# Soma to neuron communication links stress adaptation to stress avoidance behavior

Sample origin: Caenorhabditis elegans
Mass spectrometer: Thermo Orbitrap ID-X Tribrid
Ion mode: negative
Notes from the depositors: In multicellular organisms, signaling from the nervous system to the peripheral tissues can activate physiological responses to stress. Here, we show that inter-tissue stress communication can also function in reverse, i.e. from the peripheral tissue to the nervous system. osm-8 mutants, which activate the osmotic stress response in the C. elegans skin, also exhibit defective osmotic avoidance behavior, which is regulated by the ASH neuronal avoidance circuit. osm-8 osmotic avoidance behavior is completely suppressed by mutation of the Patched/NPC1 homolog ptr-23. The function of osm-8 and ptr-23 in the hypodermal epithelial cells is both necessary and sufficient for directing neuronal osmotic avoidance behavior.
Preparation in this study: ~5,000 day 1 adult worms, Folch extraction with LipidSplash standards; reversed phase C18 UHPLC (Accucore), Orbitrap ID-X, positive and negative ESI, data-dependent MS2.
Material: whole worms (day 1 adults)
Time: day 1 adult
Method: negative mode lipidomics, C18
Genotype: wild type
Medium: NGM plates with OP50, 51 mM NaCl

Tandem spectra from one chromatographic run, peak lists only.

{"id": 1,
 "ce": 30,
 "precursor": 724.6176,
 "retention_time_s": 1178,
 "ions": {"664.6616": 100, "420.4206": 24, "411.3852": 18, "454.4254": 10, "632.6370": 9, "365.3790": 9, "466.4258": 8, "616.6418": 6, "665.6678": 6, "410.4004": 6, "269.2485": 5, "436.4153": 5, "281.2491": 5, "377.3788": 5, "395.3897": 4, "225.2218": 3, "706.6741": 3, "394.4057": 2}}

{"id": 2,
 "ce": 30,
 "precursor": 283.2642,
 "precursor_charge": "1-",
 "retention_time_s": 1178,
 "ions": {"283.2642": 100, "283.1974": 1, "283.3464": 1, "283.3295": 1, "283.1559": 1}}

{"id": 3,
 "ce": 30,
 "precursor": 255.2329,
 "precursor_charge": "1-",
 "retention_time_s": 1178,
 "ions": {"255.2327": 100, "87.0083": 1}}

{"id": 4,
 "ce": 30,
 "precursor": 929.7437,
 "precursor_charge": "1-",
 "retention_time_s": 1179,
 "ions": {"503.2163": 100, "675.5651": 83, "158.9900": 80, "224.8700": 74}}

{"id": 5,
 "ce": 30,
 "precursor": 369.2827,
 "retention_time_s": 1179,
 "ions": {"369.2841": 100, "59.0139": 25, "99.0093": 17, "166.1425": 13, "116.9130": 11, "61.0304": 11, "81.1096": 11}}

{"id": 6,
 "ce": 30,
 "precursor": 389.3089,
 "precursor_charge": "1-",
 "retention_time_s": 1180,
 "ions": {"59.0138": 100, "369.2861": 2}}

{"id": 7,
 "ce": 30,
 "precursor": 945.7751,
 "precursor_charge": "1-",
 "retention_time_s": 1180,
 "ions": {"235.6959": 100, "199.5592": 97}}

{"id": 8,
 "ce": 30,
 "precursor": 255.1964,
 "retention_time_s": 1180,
 "ions": {"255.1991": 100, "173.0448": 14}}

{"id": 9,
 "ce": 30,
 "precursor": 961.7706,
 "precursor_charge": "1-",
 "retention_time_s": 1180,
 "ions": {"307.7576": 100, "355.9645": 93, "105.9171": 87, "193.8965": 85}}

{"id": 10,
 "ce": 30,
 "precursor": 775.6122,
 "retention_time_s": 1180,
 "ions": {"305.2483": 100, "306.2520": 36, "715.5939": 29, "303.2315": 27, "152.9960": 20, "304.2370": 11, "716.5907": 10, "441.2416": 8, "307.2592": 5, "476.4880": 4, "484.5633": 4, "442.2481": 4}}

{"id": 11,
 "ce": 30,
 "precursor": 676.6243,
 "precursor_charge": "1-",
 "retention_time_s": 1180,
 "ions": {"434.3986": 100, "268.1697": 34, "628.6453": 32, "417.6941": 32, "225.9515": 30, "314.8448": 30}}

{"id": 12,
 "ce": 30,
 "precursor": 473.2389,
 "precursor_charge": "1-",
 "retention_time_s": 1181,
 "ions": {"59.0138": 100, "453.5316": 28, "131.8523": 27}}

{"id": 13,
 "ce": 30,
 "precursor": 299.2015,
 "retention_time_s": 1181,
 "ions": {"59.0139": 100, "217.0031": 97, "87.0091": 39}}

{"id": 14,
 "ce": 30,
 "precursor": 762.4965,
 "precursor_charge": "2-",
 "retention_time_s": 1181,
 "ions": {"305.2494": 100, "303.2328": 78, "152.9967": 40, "304.2347": 39, "306.2528": 36, "281.2501": 35, "279.2327": 31, "731.7704": 19, "853.4012": 17, "278.1523": 17, "165.1893": 16, "282.2507": 16}}

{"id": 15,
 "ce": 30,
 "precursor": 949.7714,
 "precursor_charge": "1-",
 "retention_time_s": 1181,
 "ions": {"283.2641": 100, "191.1585": 49, "534.1523": 49, "200.7734": 48}}

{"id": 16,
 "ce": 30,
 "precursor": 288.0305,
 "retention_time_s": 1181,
 "ions": {"59.0138": 100, "227.9729": 15, "203.9730": 10, "185.9626": 5, "228.9800": 4}}

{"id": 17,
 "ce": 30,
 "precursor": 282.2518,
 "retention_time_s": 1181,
 "ions": {"282.2518": 100, "97.0665": 6, "162.9561": 6, "67.0761": 6}}

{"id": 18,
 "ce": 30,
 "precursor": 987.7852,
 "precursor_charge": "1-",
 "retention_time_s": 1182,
 "ions": {"341.1340": 100, "398.0753": 98, "131.0764": 97}}

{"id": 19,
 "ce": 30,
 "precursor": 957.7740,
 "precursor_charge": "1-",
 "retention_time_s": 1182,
 "ions": {"281.2487": 100, "269.2480": 57, "165.1478": 56, "344.8086": 54, "688.1376": 54, "242.2216": 49}}

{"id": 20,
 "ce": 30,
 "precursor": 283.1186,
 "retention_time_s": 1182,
 "ions": {"283.2643": 100, "282.2514": 1, "283.1986": 1, "283.3467": 1}}

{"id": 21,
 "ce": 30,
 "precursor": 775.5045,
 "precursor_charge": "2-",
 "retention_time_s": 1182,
 "ions": {"305.2484": 100, "715.5915": 54, "303.2321": 38, "306.2512": 35, "152.9957": 20, "304.2387": 14, "441.2410": 9, "442.2400": 8, "716.5905": 6, "155.8322": 5, "1006.8352": 5, "456.5601": 5, "221.8834": 4}}

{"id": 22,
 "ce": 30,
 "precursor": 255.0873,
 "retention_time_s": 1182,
 "ions": {"173.0440": 100}}

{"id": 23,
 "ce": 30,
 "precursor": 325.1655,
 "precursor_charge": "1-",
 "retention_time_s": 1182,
 "ions": {"325.1685": 100, "225.1512": 79, "50.9474": 48}}

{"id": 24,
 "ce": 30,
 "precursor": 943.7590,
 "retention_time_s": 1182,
 "ions": {"646.6212": 100, "217.1254": 98, "264.6653": 98, "130.0040": 94, "203.4229": 93, "268.6788": 82}}

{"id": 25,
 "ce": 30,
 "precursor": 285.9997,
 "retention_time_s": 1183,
 "ions": {"59.0138": 100, "100.9419": 14, "68.9146": 13}}

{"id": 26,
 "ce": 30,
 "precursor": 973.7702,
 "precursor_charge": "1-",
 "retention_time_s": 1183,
 "ions": {"127.8124": 100, "160.6463": 91, "123.7289": 89, "171.8037": 84, "105.5736": 80}}

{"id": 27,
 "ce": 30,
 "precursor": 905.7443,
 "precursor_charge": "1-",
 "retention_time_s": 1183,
 "ions": {"112.1239": 100, "652.8771": 98, "392.7095": 91, "177.9072": 90, "112.8500": 88, "137.8279": 80}}

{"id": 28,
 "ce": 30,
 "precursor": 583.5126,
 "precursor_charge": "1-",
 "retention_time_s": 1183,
 "ions": {"125.7678": 100, "65.8365": 91, "557.6339": 90, "368.3116": 90}}

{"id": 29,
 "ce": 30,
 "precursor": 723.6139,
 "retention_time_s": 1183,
 "ions": {"664.6613": 100, "663.6412": 40, "92.9628": 28, "271.8089": 28}}

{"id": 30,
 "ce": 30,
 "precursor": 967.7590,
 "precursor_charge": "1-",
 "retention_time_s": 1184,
 "ions": {"281.2487": 100, "267.2323": 47, "255.2339": 11, "282.2511": 10, "927.9896": 7, "171.1595": 6, "807.5366": 6, "510.8054": 6, "620.2366": 6}}
